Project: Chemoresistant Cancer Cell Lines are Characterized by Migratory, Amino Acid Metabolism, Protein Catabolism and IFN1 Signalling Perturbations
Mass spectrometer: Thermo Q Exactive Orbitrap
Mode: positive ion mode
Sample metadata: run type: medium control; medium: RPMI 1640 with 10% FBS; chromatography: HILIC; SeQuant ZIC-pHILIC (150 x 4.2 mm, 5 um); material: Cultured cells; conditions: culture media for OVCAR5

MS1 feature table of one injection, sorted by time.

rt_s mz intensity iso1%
703 275.0906 2.4e6 -
703 274.0934 7.1e5 -
703 145.0472 1.9e6 -
703 101.0598 1.4e6 -
703 359.1841 6.0e5 -
704 269.1388 5.5e5 -
704 197.1285 5.4e5 -
705 144.9633 1.2e6 -
707 149.1001 1.7e6 -
707 145.0012 1.3e6 -
707 173.0420 7.6e5 -
707 477.1285 5.7e5 -
707 331.7560 5.2e5 -
707 293.0285 5.0e5 -
708 245.0768 1.2e6 -
708 305.2284 5.4e5 -
709 169.0473 1.5e6 -
709 204.0302 1.1e6 -
709 950.9215 7.5e5 -
710 164.0919 2.6e6 -
710 145.0277 7.4e5 -
710 462.8504 5.6e5 -
711 212.1288 8.9e5 -
711 217.0683 8.5e5 -
711 209.1650 6.0e5 -
711 351.2502 6.0e5 -
712 337.0869 2.1e6 -
712 235.0807 1.8e6 -
712 278.1235 4.8e5 -
713 701.4919 5.6e5 -
713 380.1346 8.5e5 -
713 402.1166 6.7e5 -
714 478.1461 1.2e6 -
714 144.9359 7.6e5 -
714 494.0976 4.8e5 -
715 203.1392 2.4e6 -
715 236.0726 9.3e5 -
715 462.3491 5.8e5 -
715 309.9670 5.0e5 -
715 315.1584 4.9e5 -
715 151.8615 4.7e5 -
716 950.8185 8.8e5 -
716 324.8656 5.0e5 -
717 145.0268 9.6e5 -
718 191.0290 1.7e6 -
718 143.0816 1.6e6 -
718 951.0384 1.0e6 -
718 145.0050 9.9e5 -
718 375.2386 6.9e5 -
718 413.2884 5.7e5 -
719 443.1362 7.1e5 -
719 322.8276 5.6e5 -
720 194.0847 1.6e6 -
720 387.2488 9.4e5 -
720 144.9380 7.7e5 -
720 340.7389 6.4e5 -
720 120.9821 5.9e5 -
720 144.1022 5.3e5 -
721 212.0785 1.7e6 -
721 115.0503 9.1e5 -
721 149.0233 7.8e5 -
721 322.8671 5.6e5 -
722 171.0959 1.9e6 -
722 276.1443 8.5e5 -
722 529.1485 8.2e5 -
722 212.1760 6.9e5 -
722 356.2793 6.9e5 -
722 257.1245 5.5e5 -
722 211.1298 5.4e5 -
722 339.1757 5.1e5 -
723 133.0608 2.5e6 -
723 156.1020 1.7e6 -
723 127.0503 1.2e6 -
723 271.1429 6.6e5 -
723 119.0836 2.6e6 -
723 214.1000 2.3e6 -
723 159.1129 2.2e6 -
723 212.1287 1.2e6 -
723 398.7986 6.9e5 -
723 600.4047 5.5e5 -
724 118.1192 2.6e6 -
724 118.0512 2.0e6 -
724 123.0554 8.3e5 -
724 297.0797 7.7e5 -
724 146.9332 4.9e5 -
725 245.1496 1.1e6 -
726 221.0348 2.6e6 -
726 212.0741 2.2e6 -
726 296.0790 2.2e6 -
726 144.9978 1.6e6 -
726 235.1652 1.4e6 -
726 413.1582 1.4e6 -
726 298.0774 1.0e6 -
726 209.0173 9.6e5 -
726 415.1576 9.0e5 -
726 203.0528 8.7e5 -
726 90.0914 8.1e5 -
726 146.9961 6.5e5 -
727 119.0836 3.1e6 -
727 162.0503 1.3e6 -
